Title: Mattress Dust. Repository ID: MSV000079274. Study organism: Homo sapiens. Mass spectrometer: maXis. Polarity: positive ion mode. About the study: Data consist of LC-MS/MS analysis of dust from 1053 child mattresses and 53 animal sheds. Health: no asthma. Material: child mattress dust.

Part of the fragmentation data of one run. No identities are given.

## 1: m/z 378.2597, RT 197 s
m/z	Intensität
199.133	100.0
318.229	26.5
200.136	22.1
109.102	8.1
319.230	4.9
155.108	4.3

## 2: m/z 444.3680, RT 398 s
m/z	Intensität
307.262	100.0
444.368	47.4
308.266	29.7
325.273	17.7
99.043	16.9
245.225	14.9
263.237	14.2
109.101	11.8
133.101	10.7
95.086	7.2
323.256	5.9
147.117	5.9
149.132	5.5
163.147	5.3
326.276	4.7
119.085	4.7
123.117	4.6
246.231	3.9

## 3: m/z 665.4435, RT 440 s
m/z	Intensität
665.445	100.0
343.129	4.6

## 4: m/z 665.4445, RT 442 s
m/z	Intensität
665.444	100.0
343.131	19.8
344.134	5.0

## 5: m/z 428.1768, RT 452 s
m/z	Intensität
307.262	100.0
308.265	30.1
426.356	18.0
405.163	10.5
109.102	9.1
351.129	9.1
423.173	6.9
387.151	6.2
309.270	5.7
107.084	5.5

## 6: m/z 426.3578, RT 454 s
m/z	Intensität
307.263	100.0
308.266	23.7
426.357	19.8
109.101	5.3
95.085	5.2
309.268	3.7
121.100	2.9
123.116	2.7
107.086	2.6
135.116	2.4
151.148	1.9
147.117	1.6
133.100	1.6
163.147	1.4
149.132	1.4
123.081	1.2
137.132	1.2
405.160	1.0

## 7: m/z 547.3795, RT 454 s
m/z	Intensität
547.381	100.0
545.356	5.5

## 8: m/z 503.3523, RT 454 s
m/z	Intensität
503.354	100.0
501.340	4.7

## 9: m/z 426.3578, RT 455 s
m/z	Intensität
307.263	100.0
308.265	23.5
426.358	15.6
109.100	5.5
121.100	4.6
309.270	3.7
107.086	3.5
95.086	2.7
123.116	2.6
109.064	2.1
97.101	2.1
91.059	1.8
131.085	1.8
135.117	1.7
147.119	1.7
137.132	1.7
123.081	1.5
105.071	1.4

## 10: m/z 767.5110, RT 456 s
m/z	Intensität
767.512	100.0

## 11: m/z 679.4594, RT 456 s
m/z	Intensität
679.460	100.0
355.147	1.4

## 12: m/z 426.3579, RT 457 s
m/z	Intensität
307.263	100.0
308.266	18.9
426.357	17.4
95.084	3.8
309.271	3.7
123.116	2.5
109.101	2.4
107.085	2.4
133.101	2.1
119.085	1.9
91.055	1.8
135.116	1.5
137.135	1.4

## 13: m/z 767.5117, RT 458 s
m/z	Intensität
767.512	100.0
603.341	2.7

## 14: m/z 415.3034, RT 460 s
m/z	Intensität
415.303	100.0
295.263	45.5
296.266	12.0
297.269	1.4
99.044	1.4
135.118	1.0
185.093	0.9
121.102	0.8

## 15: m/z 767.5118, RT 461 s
m/z	Intensität
767.512	100.0
764.570	1.7

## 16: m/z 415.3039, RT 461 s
m/z	Intensität
415.303	100.0
295.262	13.8
281.247	5.0
296.266	4.3
282.255	1.7
297.272	1.1
99.045	0.8
95.085	0.7

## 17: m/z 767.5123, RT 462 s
m/z	Intensität
767.513	100.0

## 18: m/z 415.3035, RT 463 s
m/z	Intensität
415.303	100.0
281.247	22.3
295.262	16.4
282.251	5.7
296.265	4.2
283.252	1.3
297.272	1.2

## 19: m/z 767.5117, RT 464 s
m/z	Intensität
767.513	100.0
402.351	1.5

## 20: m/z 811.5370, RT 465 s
m/z	Intensität
811.538	100.0
402.361	2.2

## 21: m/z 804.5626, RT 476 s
m/z	Intensität
428.373	100.0
309.279	61.6
429.377	28.8
310.281	18.3
430.380	4.9
311.283	3.7

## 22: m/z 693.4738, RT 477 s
m/z	Intensität
693.475	100.0
691.298	7.4
595.378	7.2
611.348	5.9
399.175	4.3

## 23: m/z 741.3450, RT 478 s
m/z	Intensität
741.344	100.0
443.203	12.3
738.508	9.1
737.500	5.5
444.205	4.3
739.511	4.0

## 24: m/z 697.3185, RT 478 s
m/z	Intensität
697.318	100.0
694.480	11.2
695.135	9.8
694.136	8.9
695.481	6.7
341.267	4.5
133.086	4.3
693.473	4.3
371.162	3.5

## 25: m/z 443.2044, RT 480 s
m/z	Intensität
443.204	100.0
142.938	18.7
363.247	8.6
307.260	7.3
308.268	6.6
283.267	5.6

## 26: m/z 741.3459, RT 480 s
m/z	Intensität
741.344	100.0
738.507	14.1
737.500	10.1
739.507	8.8
443.202	7.9
640.413	4.3
341.263	3.8
641.421	3.2

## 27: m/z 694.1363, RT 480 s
m/z	Intensität
694.140	100.0
423.043	30.7
371.165	23.6
451.074	19.3
405.029	11.0
452.077	9.6
691.307	9.4
650.144	7.9
478.058	7.9

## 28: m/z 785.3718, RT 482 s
m/z	Intensität
785.372	100.0
782.530	14.0
781.530	11.3
783.537	6.8
684.428	4.4

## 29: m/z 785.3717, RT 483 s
m/z	Intensität
785.371	100.0
684.434	7.0
487.227	6.1
781.521	6.0
782.530	5.3
783.542	4.7
685.435	3.8

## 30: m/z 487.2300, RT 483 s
m/z	Intensität
487.230	100.0
419.177	44.5
437.187	17.7
383.156	14.8
401.167	13.3
142.937	11.5
365.147	11.1
420.177	7.7
366.147	5.9
367.282	5.9
402.172	5.8
441.268	4.6
407.275	4.0
384.158	4.0
421.171	3.8
438.195	3.6
